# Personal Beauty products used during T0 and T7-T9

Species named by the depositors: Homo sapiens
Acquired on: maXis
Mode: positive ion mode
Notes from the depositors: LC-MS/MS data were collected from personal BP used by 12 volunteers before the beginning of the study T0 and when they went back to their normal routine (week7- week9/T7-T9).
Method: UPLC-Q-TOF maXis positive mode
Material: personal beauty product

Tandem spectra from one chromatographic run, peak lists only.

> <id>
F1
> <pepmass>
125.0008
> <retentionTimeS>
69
| mass | height |
| ----- | ----- |
| 84.9613 | 866 |
| 98.0676 | 716 |
| 101.8598 | 550 |
| 107.0651 | 300 |
| 125.0013 | 1000 |
$$$$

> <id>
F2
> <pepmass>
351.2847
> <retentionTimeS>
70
| mass | height |
| ----- | ----- |
| 114.1307 | 388 |
| 125.1391 | 333 |
| 134.0914 | 408 |
| 160.1327 | 640 |
| 191.0543 | 361 |
| 218.1791 | 769 |
| 219.0491 | 367 |
| 219.1880 | 259 |
| 226.0216 | 320 |
| 227.0119 | 306 |
| 230.0865 | 422 |
| 237.0652 | 640 |
| 257.8697 | 367 |
| 275.1492 | 428 |
| 276.2451 | 354 |
| 332.0536 | 306 |
| 349.2645 | 299 |
| 351.2838 | 1000 |
$$$$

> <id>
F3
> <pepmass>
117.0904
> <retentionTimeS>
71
| mass | height |
| ----- | ----- |
| 98.9572 | 733 |
| 99.0425 | 533 |
| 111.9641 | 253 |
| 114.0415 | 920 |
| 117.0933 | 1000 |
$$$$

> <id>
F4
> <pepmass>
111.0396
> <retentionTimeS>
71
| mass | height |
| ----- | ----- |
| 87.0018 | 930 |
| 88.0209 | 732 |
| 99.0148 | 1000 |
$$$$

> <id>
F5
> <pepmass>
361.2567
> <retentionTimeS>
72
| mass | height |
| ----- | ----- |
| 142.9794 | 449 |
| 157.0828 | 1000 |
| 158.0899 | 381 |
| 158.9033 | 390 |
| 163.0905 | 424 |
| 183.9388 | 169 |
| 199.0443 | 246 |
| 209.0019 | 381 |
| 225.1198 | 390 |
| 232.0778 | 339 |
| 250.1107 | 424 |
| 291.1237 | 415 |
| 304.0588 | 347 |
| 307.1971 | 534 |
| 313.2018 | 313 |
| 326.1211 | 432 |
| 347.2869 | 263 |
| 357.1137 | 195 |
$$$$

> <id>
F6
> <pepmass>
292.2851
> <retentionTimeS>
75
| mass | height |
| ----- | ----- |
| 101.0588 | 449 |
| 157.0844 | 340 |
| 158.1200 | 333 |
| 161.0595 | 1000 |
| 171.1338 | 272 |
| 179.0710 | 884 |
| 203.0952 | 401 |
| 207.1810 | 286 |
| 214.2218 | 422 |
| 233.0693 | 272 |
| 248.9489 | 422 |
| 251.0707 | 259 |
| 262.0236 | 292 |
| 270.8333 | 299 |
| 273.0592 | 286 |
| 274.2135 | 463 |
| 275.2595 | 272 |
| 276.2583 | 238 |
$$$$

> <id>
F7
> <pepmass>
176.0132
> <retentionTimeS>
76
| mass | height |
| ----- | ----- |
| 116.9793 | 156 |
| 128.9459 | 178 |
| 136.0761 | 355 |
| 136.9518 | 311 |
| 143.0246 | 233 |
| 146.9527 | 322 |
| 149.0204 | 228 |
| 149.9854 | 189 |
| 152.9967 | 406 |
| 158.0018 | 1000 |
$$$$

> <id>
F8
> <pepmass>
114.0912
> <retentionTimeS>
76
| mass | height |
| ----- | ----- |
| 110.5926 | 394 |
| 114.0916 | 1000 |
$$$$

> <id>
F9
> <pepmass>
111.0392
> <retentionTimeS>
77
| mass | height |
| ----- | ----- |
| 86.9852 | 122 |
| 87.0018 | 431 |
| 88.0221 | 1000 |
| 97.0291 | 521 |
| 99.0118 | 545 |
| 109.0427 | 106 |
| 111.0384 | 496 |
$$$$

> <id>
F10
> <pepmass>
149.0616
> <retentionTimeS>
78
| mass | height |
| ----- | ----- |
| 84.9557 | 588 |
| 105.0359 | 462 |
| 114.0458 | 538 |
| 125.0168 | 630 |
| 130.9681 | 395 |
| 132.0029 | 563 |
| 132.0390 | 59 |
| 149.0583 | 1000 |
$$$$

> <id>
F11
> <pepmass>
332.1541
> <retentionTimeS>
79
| mass | height |
| ----- | ----- |
| 83.0209 | 492 |
| 123.0486 | 450 |
| 149.0632 | 1000 |
| 184.0495 | 442 |
| 191.0571 | 508 |
| 215.1715 | 317 |
| 218.1680 | 300 |
| 225.0424 | 442 |
| 256.0089 | 475 |
| 260.0324 | 350 |
| 268.0401 | 250 |
| 269.2196 | 258 |
| 289.0653 | 358 |
| 302.9127 | 417 |
| 303.0615 | 225 |
| 305.9060 | 358 |
| 307.1625 | 492 |
| 324.7980 | 217 |
$$$$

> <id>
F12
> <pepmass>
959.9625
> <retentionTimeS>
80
| mass | height |
| ----- | ----- |
| 229.9206 | 593 |
| 318.8493 | 465 |
| 476.9536 | 465 |
| 508.4832 | 616 |
| 552.8493 | 605 |
| 555.0203 | 430 |
| 577.1649 | 488 |
| 578.9764 | 372 |
| 627.2363 | 709 |
| 649.1672 | 407 |
| 652.0829 | 360 |
| 659.0308 | 430 |
| 668.8350 | 663 |
| 729.3630 | 663 |
| 811.7341 | 512 |
| 944.0036 | 372 |
| 957.9423 | 488 |
| 957.9990 | 1000 |
$$$$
